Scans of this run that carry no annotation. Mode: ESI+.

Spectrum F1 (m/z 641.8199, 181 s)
213.158 : 88,
215.138 : 139,
217.118 : 157,
226.118 : 106,
266.123 : 90,
269.106 : 138,
314.170 : 1000,
315.173 : 146,
397.167 : 100,
471.235 : 88,
485.235 : 171,
485.738 : 87,
524.300 : 94,
641.822 : 179

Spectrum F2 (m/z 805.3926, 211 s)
226.116 : 82,
229.154 : 350,
230.156 : 71,
235.141 : 69,
244.129 : 122,
260.127 : 66,
323.169 : 81,
411.185 : 86,
428.219 : 107,
527.281 : 1000,
527.354 : 75,
528.286 : 293,
562.292 : 69,
805.391 : 98

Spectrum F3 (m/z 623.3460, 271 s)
171.149 : 449,
199.144 : 1000,
229.152 : 712,
230.117 : 323,
230.150 : 310,
245.116 : 339,
298.207 : 316,
331.157 : 329,
344.179 : 405,
383.229 : 566,
474.747 : 722,
475.252 : 699,
475.748 : 405,
621.350 : 354

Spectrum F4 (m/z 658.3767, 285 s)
120.078 : 207,
148.059 : 121,
183.149 : 105,
217.134 : 105,
227.100 : 131,
229.155 : 143,
230.113 : 151,
245.111 : 1000,
246.120 : 90,
342.181 : 185,
387.848 : 92,
455.264 : 89,
555.327 : 94,
583.315 : 443

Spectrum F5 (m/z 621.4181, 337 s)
98.023 : 245,
164.987 : 141,
167.126 : 143,
169.015 : 139,
189.039 : 170,
245.133 : 141,
290.935 : 164,
380.209 : 195,
394.936 : 132,
398.923 : 159,
437.011 : 130,
517.159 : 146,
555.783 : 139,
621.414 : 1000

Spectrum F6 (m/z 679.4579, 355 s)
136.073 : 91,
196.092 : 79,
197.964 : 78,
229.987 : 92,
271.968 : 82,
297.132 : 81,
302.169 : 89,
342.969 : 74,
346.989 : 92,
364.168 : 84,
432.898 : 89,
487.818 : 88,
573.963 : 116,
679.457 : 1000

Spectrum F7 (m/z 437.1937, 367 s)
95.087 : 78,
99.047 : 92,
134.893 : 67,
213.996 : 92,
219.057 : 108,
222.931 : 70,
244.901 : 91,
258.918 : 74,
262.896 : 71,
274.888 : 71,
276.006 : 98,
303.117 : 71,
325.060 : 78,
437.197 : 1000

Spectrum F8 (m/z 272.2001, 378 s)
92.047 : 128,
155.105 : 128,
158.056 : 166,
159.067 : 1000,
160.073 : 222,
172.075 : 327,
172.099 : 232,
173.080 : 261,
175.061 : 203,
183.900 : 145,
184.077 : 404,
185.102 : 135,
270.180 : 135,
272.200 : 932

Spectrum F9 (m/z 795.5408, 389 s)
120.096 : 124,
121.102 : 117,
191.119 : 93,
370.007 : 96,
387.199 : 95,
470.837 : 122,
487.867 : 121,
493.101 : 108,
607.383 : 100,
645.097 : 132,
671.908 : 113,
678.157 : 137,
793.118 : 100,
795.545 : 1000

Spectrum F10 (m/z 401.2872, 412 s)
119.089 : 112,
136.932 : 118,
192.014 : 207,
208.966 : 112,
216.858 : 121,
229.159 : 128,
245.093 : 153,
296.293 : 132,
297.304 : 248,
311.185 : 109,
330.205 : 137,
335.089 : 159,
337.053 : 112,
401.286 : 1000

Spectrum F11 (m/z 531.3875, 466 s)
126.982 : 82,
138.046 : 99,
165.059 : 94,
205.096 : 84,
252.970 : 104,
254.021 : 82,
260.962 : 87,
269.130 : 82,
328.953 : 86,
340.103 : 79,
343.219 : 84,
461.105 : 104,
525.994 : 87,
531.386 : 1000

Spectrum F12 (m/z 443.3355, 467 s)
86.100 : 136,
123.116 : 139,
140.069 : 192,
173.949 : 128,
238.024 : 125,
278.963 : 150,
292.127 : 131,
316.914 : 131,
318.981 : 136,
320.058 : 175,
371.155 : 142,
399.234 : 289,
399.325 : 161,
443.335 : 1000

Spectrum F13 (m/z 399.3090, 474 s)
162.128 : 81,
165.011 : 87,
175.052 : 119,
180.106 : 91,
186.944 : 110,
234.033 : 83,
265.212 : 113,
285.126 : 132,
344.230 : 98,
348.036 : 102,
355.242 : 104,
393.843 : 104,
397.172 : 98,
399.307 : 1000

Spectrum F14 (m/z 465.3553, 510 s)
84.076 : 101,
106.066 : 101,
119.081 : 89,
149.133 : 141,
184.955 : 107,
202.969 : 93,
225.034 : 101,
252.183 : 89,
283.028 : 93,
333.188 : 127,
368.347 : 97,
375.307 : 113,
441.732 : 153,
465.354 : 1000

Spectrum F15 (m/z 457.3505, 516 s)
139.118 : 109,
165.064 : 144,
176.076 : 144,
184.994 : 166,
197.160 : 112,
210.065 : 125,
252.146 : 150,
289.933 : 162,
295.225 : 148,
322.870 : 130,
335.183 : 155,
349.104 : 130,
427.473 : 123,
457.354 : 1000

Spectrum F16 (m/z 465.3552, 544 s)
188.103 : 91,
215.967 : 84,
217.116 : 103,
219.115 : 114,
243.751 : 99,
268.003 : 114,
283.256 : 118,
296.143 : 118,
333.279 : 97,
353.228 : 376,
353.266 : 99,
421.310 : 84,
463.302 : 86,
465.355 : 1000

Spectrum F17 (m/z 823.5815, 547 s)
134.084 : 122,
184.891 : 112,
284.089 : 172,
298.161 : 135,
301.115 : 232,
301.166 : 165,
327.242 : 127,
353.276 : 112,
417.121 : 133,
523.472 : 1000,
524.475 : 253,
535.787 : 129,
586.625 : 124,
751.299 : 118

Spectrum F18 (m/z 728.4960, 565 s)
117.090 : 210,
175.132 : 207,
186.125 : 200,
215.146 : 615,
244.163 : 240,
273.181 : 188,
325.232 : 185,
418.284 : 203,
591.541 : 358,
685.434 : 1000,
686.438 : 563,
687.440 : 190,
725.517 : 242,
728.490 : 605

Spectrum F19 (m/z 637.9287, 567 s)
87.046 : 483,
99.079 : 443,
179.070 : 543,
203.126 : 913,
229.142 : 1000,
284.723 : 550,
287.184 : 396,
292.290 : 497,
300.862 : 416,
315.038 : 423,
398.309 : 396,
430.375 : 403,
446.714 : 409,
635.404 : 470

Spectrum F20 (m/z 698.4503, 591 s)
87.043 : 120,
200.118 : 185,
203.129 : 295,
204.133 : 189,
229.147 : 105,
287.183 : 172,
299.261 : 161,
413.266 : 136,
414.260 : 141,
523.469 : 625,
524.476 : 373,
525.469 : 138,
695.962 : 130,
698.448 : 1000

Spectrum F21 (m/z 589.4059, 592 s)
132.123 : 86,
132.988 : 105,
135.114 : 97,
154.082 : 89,
176.066 : 92,
184.885 : 94,
199.130 : 1000,
200.134 : 205,
263.141 : 89,
302.830 : 91,
346.797 : 96,
413.263 : 107,
462.857 : 108,
587.548 : 125

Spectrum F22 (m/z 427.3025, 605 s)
95.048 : 163,
109.066 : 145,
137.128 : 142,
166.973 : 116,
184.892 : 311,
199.139 : 148,
200.876 : 142,
244.844 : 119,
268.085 : 140,
309.817 : 198,
367.122 : 145,
371.159 : 160,
372.275 : 122,
427.302 : 1000

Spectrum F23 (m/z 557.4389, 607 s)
128.959 : 94,
146.913 : 90,
208.949 : 103,
213.145 : 96,
216.926 : 94,
268.831 : 112,
284.812 : 157,
284.985 : 94,
302.219 : 85,
305.250 : 107,
457.272 : 85,
497.039 : 99,
554.881 : 94,
557.438 : 1000

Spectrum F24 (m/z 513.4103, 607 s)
132.105 : 99,
176.066 : 163,
184.890 : 99,
228.221 : 98,
244.861 : 93,
274.278 : 111,
318.790 : 94,
327.239 : 138,
375.284 : 94,
408.418 : 106,
411.300 : 148,
473.273 : 111,
491.316 : 118,
513.414 : 1000

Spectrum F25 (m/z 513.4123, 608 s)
145.051 : 78,
176.063 : 104,
182.891 : 63,
184.890 : 63,
204.894 : 61,
228.131 : 62,
254.243 : 67,
283.256 : 72,
322.216 : 62,
371.151 : 56,
399.265 : 57,
406.977 : 68,
408.795 : 80,
513.411 : 1000

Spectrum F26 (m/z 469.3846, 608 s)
125.067 : 56,
163.907 : 49,
176.071 : 64,
190.960 : 42,
192.019 : 53,
206.162 : 49,
232.854 : 40,
312.935 : 59,
409.093 : 77,
420.371 : 47,
425.297 : 43,
427.308 : 77,
466.345 : 63,
469.384 : 1000

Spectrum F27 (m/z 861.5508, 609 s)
415.173 : 1000,
416.181 : 495,
471.234 : 637,
472.242 : 245,
527.301 : 432,
563.224 : 316,
581.237 : 498,
582.239 : 276,
583.356 : 375,
619.290 : 394,
620.293 : 375,
637.301 : 292,
731.414 : 248,
732.422 : 288

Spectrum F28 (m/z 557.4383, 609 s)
109.035 : 142,
158.964 : 110,
161.081 : 144,
184.887 : 139,
207.789 : 119,
259.983 : 155,
279.142 : 116,
392.321 : 119,
497.393 : 123,
515.314 : 146,
554.374 : 112,
555.362 : 123,
555.415 : 205,
557.439 : 1000

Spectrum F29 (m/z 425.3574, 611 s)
135.005 : 88,
151.054 : 64,
184.887 : 103,
185.042 : 83,
186.111 : 82,
203.178 : 77,
205.083 : 63,
231.166 : 63,
242.844 : 93,
244.846 : 72,
245.989 : 66,
287.873 : 91,
375.447 : 91,
425.357 : 1000

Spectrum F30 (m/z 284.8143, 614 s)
130.060 : 129,
144.004 : 147,
146.060 : 135,
147.069 : 151,
156.935 : 171,
175.063 : 192,
176.070 : 127,
186.055 : 1000,
188.070 : 125,
189.078 : 127,
200.071 : 137,
202.083 : 123,
214.082 : 113,
214.109 : 111

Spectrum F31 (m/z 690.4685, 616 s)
157.128 : 221,
177.116 : 233,
190.903 : 315,
206.135 : 412,
255.155 : 245,
523.471 : 255,
551.502 : 1000,
552.511 : 627,
552.580 : 200,
574.666 : 203,
596.384 : 215,
687.500 : 233,
688.477 : 397,
690.472 : 667

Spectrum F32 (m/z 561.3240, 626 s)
176.063 : 333,
225.108 : 178,
258.111 : 196,
270.020 : 186,
284.810 : 225,
307.110 : 235,
363.168 : 468,
364.162 : 305,
419.235 : 235,
515.311 : 183,
524.826 : 186,
559.382 : 475,
559.515 : 610,
561.326 : 1000

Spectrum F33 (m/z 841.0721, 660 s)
87.044 : 856,
117.091 : 795,
186.122 : 374,
200.121 : 1000,
203.128 : 584,
226.951 : 631,
229.137 : 379,
233.175 : 369,
290.856 : 431,
316.201 : 400,
374.743 : 369,
498.909 : 359,
553.380 : 528,
841.080 : 539

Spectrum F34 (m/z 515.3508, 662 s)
90.976 : 168,
90.991 : 173,
142.937 : 122,
158.971 : 141,
163.034 : 147,
176.067 : 265,
184.891 : 141,
260.942 : 138,
284.270 : 122,
359.173 : 124,
472.325 : 175,
513.374 : 122,
513.418 : 286,
515.357 : 1000

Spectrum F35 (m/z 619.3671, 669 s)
144.932 : 131,
163.033 : 146,
173.017 : 155,
176.063 : 378,
217.096 : 131,
268.824 : 150,
282.818 : 148,
313.177 : 249,
357.132 : 124,
382.967 : 162,
504.307 : 136,
559.511 : 127,
616.586 : 188,
619.366 : 1000

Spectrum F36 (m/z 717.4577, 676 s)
135.006 : 139,
158.961 : 135,
195.003 : 1000,
239.101 : 137,
280.978 : 143,
301.997 : 135,
455.193 : 228,
497.271 : 208,
523.471 : 199,
577.196 : 164,
577.519 : 137,
661.363 : 224,
670.413 : 176,
714.515 : 135

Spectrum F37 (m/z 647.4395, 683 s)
82.947 : 174,
99.085 : 215,
216.927 : 213,
218.918 : 202,
226.953 : 287,
245.166 : 191,
308.008 : 221,
311.928 : 180,
312.037 : 240,
428.787 : 218,
505.345 : 191,
527.407 : 180,
578.782 : 188,
647.437 : 1000

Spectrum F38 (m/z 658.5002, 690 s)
107.966 : 122,
131.924 : 122,
136.003 : 122,
158.966 : 120,
216.921 : 265,
225.070 : 111,
226.952 : 267,
252.964 : 127,
327.984 : 134,
436.256 : 123,
546.367 : 224,
655.949 : 125,
656.481 : 381,
658.500 : 1000

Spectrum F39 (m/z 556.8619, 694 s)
87.044 : 619,
158.961 : 938,
162.049 : 619,
165.816 : 629,
204.132 : 660,
216.920 : 742,
218.919 : 794,
226.954 : 1000,
265.176 : 670,
283.263 : 711,
362.934 : 742,
374.918 : 917,
472.910 : 660,
554.877 : 619

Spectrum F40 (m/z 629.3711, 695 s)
88.048 : 102,
140.828 : 79,
191.028 : 84,
226.948 : 157,
265.191 : 80,
324.976 : 82,
429.212 : 86,
437.201 : 83,
459.854 : 79,
534.314 : 89,
537.526 : 83,
553.353 : 84,
625.510 : 79,
629.369 : 1000

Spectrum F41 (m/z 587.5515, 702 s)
56.952 : 76,
90.122 : 72,
147.024 : 77,
158.965 : 119,
158.982 : 85,
176.067 : 72,
216.923 : 130,
218.919 : 86,
226.951 : 265,
250.980 : 83,
256.891 : 70,
285.819 : 74,
336.982 : 89,
587.550 : 1000

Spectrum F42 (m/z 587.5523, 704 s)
90.980 : 84,
124.116 : 92,
184.981 : 74,
198.968 : 81,
216.924 : 148,
226.953 : 135,
255.180 : 70,
282.094 : 86,
284.815 : 88,
382.871 : 78,
383.132 : 81,
449.303 : 73,
460.364 : 108,
587.549 : 1000

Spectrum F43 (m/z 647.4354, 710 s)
175.033 : 190,
216.924 : 114,
219.098 : 118,
243.943 : 178,
304.001 : 116,
304.986 : 123,
317.194 : 144,
436.962 : 116,
498.405 : 142,
608.417 : 1000,
609.427 : 283,
610.436 : 123,
645.555 : 140,
647.440 : 256

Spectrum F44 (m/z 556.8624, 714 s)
87.046 : 637,
135.004 : 670,
162.057 : 670,
176.066 : 714,
205.142 : 736,
216.921 : 1000,
218.920 : 736,
226.951 : 703,
271.979 : 648,
280.993 : 593,
284.814 : 758,
352.892 : 978,
354.803 : 648,
486.048 : 791

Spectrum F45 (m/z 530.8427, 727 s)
90.971 : 149,
135.003 : 132,
158.965 : 534,
174.960 : 119,
176.064 : 158,
177.072 : 123,
200.951 : 138,
226.953 : 1000,
270.976 : 216,
336.924 : 134,
401.247 : 125,
459.323 : 140,
465.251 : 136,
482.901 : 151

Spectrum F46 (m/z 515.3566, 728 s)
72.010 : 137,
90.977 : 148,
106.949 : 144,
128.954 : 132,
176.064 : 307,
184.893 : 135,
226.957 : 200,
236.142 : 137,
252.869 : 191,
283.271 : 141,
313.178 : 137,
469.402 : 144,
513.338 : 204,
515.355 : 1000

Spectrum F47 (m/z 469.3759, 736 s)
162.056 : 398,
174.055 : 540,
176.068 : 646,
182.971 : 637,
197.073 : 416,
200.943 : 460,
203.181 : 389,
206.895 : 389,
230.216 : 460,
336.202 : 434,
340.099 : 407,
427.334 : 398,
467.821 : 487,
469.380 : 1000

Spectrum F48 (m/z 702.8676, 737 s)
55.013 : 130,
90.977 : 239,
158.962 : 208,
162.052 : 141,
171.798 : 130,
226.953 : 1000,
227.960 : 188,
298.993 : 174,
315.134 : 163,
362.925 : 192,
497.349 : 136,
546.958 : 139,
698.956 : 145,
699.949 : 143

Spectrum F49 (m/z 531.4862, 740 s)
90.980 : 143,
104.006 : 78,
134.019 : 70,
158.963 : 68,
160.965 : 78,
162.997 : 74,
176.065 : 75,
226.949 : 287,
252.872 : 67,
275.122 : 79,
397.957 : 64,
485.320 : 73,
529.004 : 64,
531.484 : 1000

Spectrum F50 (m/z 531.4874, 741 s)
122.982 : 89,
132.986 : 110,
135.003 : 100,
158.966 : 163,
162.052 : 91,
187.031 : 92,
216.929 : 89,
226.952 : 207,
262.951 : 82,
269.993 : 83,
329.123 : 104,
329.267 : 98,
509.814 : 89,
531.485 : 1000

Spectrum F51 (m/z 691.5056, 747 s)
120.082 : 163,
158.963 : 271,
172.034 : 150,
216.926 : 646,
218.915 : 152,
222.962 : 150,
226.953 : 478,
250.927 : 154,
282.325 : 211,
579.380 : 152,
689.428 : 311,
689.458 : 165,
689.478 : 264,
691.506 : 1000

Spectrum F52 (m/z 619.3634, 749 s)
56.901 : 128,
82.944 : 126,
158.970 : 124,
161.015 : 135,
176.063 : 161,
191.067 : 126,
195.002 : 117,
226.951 : 211,
229.981 : 124,
263.192 : 122,
573.346 : 178,
582.385 : 124,
616.579 : 148,
619.365 : 1000

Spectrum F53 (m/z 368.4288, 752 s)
45.021 : 80,
162.053 : 82,
175.035 : 115,
176.062 : 98,
183.190 : 107,
198.171 : 100,
240.181 : 76,
293.119 : 82,
310.243 : 131,
314.251 : 115,
321.218 : 82,
324.329 : 82,
354.166 : 76,
368.428 : 1000

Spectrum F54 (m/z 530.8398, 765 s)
90.974 : 214,
158.964 : 418,
159.967 : 165,
162.054 : 141,
176.066 : 141,
226.950 : 1000,
324.282 : 119,
350.940 : 121,
362.936 : 121,
363.004 : 126,
404.981 : 143,
483.302 : 119,
488.806 : 132,
529.320 : 150

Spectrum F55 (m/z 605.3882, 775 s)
255.027 : 152,
269.125 : 106,
369.210 : 138,
379.235 : 114,
537.396 : 1000,
537.585 : 133,
538.398 : 427,
539.398 : 114,
557.381 : 106,
559.885 : 159,
561.415 : 101,
602.473 : 104,
603.302 : 157,
603.414 : 193

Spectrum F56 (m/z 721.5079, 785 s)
176.065 : 64,
216.919 : 64,
226.948 : 116,
233.170 : 46,
423.259 : 44,
537.391 : 46,
551.327 : 65,
552.334 : 48,
577.519 : 51,
607.387 : 105,
664.462 : 51,
685.435 : 1000,
685.539 : 58,
686.443 : 61

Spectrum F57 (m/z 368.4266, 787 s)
162.052 : 131,
175.034 : 125,
183.182 : 96,
184.889 : 105,
215.077 : 155,
230.139 : 68,
252.876 : 125,
280.267 : 94,
324.318 : 105,
325.333 : 77,
349.317 : 96,
368.428 : 1000

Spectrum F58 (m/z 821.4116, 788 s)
106.969 : 102,
158.097 : 110,
216.922 : 213,
226.950 : 215,
285.936 : 110,
410.854 : 124,
420.898 : 94,
537.437 : 97,
626.846 : 103,
666.875 : 95,
685.435 : 1000,
685.533 : 143,
686.443 : 183,
687.448 : 203

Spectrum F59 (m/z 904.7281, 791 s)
158.964 : 90,
226.953 : 253,
242.284 : 1000,
243.292 : 176,
244.290 : 107,
294.928 : 95,
362.925 : 185,
430.912 : 334,
608.399 : 132,
634.877 : 138,
663.452 : 384,
664.464 : 125,
702.864 : 112,
904.721 : 123

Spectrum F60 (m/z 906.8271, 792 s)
165.121 : 138,
216.923 : 155,
226.953 : 722,
240.254 : 132,
242.286 : 1000,
243.285 : 171,
362.924 : 637,
364.940 : 140,
430.913 : 650,
498.906 : 297,
566.885 : 280,
607.398 : 188,
702.847 : 165,
904.737 : 163

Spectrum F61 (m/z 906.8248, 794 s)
140.072 : 147,
158.965 : 193,
226.953 : 394,
242.283 : 296,
247.167 : 170,
362.926 : 253,
430.912 : 1000,
430.965 : 126,
430.994 : 132,
498.896 : 434,
566.886 : 191,
634.887 : 232,
663.469 : 162,
702.848 : 128

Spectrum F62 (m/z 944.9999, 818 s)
177.000 : 695,
232.927 : 571,
573.182 : 676,
742.530 : 581,
748.288 : 571,
755.445 : 1000,
755.532 : 857,
763.696 : 562,
768.962 : 600,
771.920 : 610,
791.774 : 762,
797.732 : 648,
816.186 : 648,
828.705 : 590

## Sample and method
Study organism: Homo sapiens
MS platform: maXis
Preparation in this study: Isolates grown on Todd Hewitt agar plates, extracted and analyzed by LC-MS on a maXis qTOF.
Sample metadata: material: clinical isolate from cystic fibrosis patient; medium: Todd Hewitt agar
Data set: CF Strains Todd Hewitt Agar
Tags: Cystic fibrosis, bacterial isolates
Accession: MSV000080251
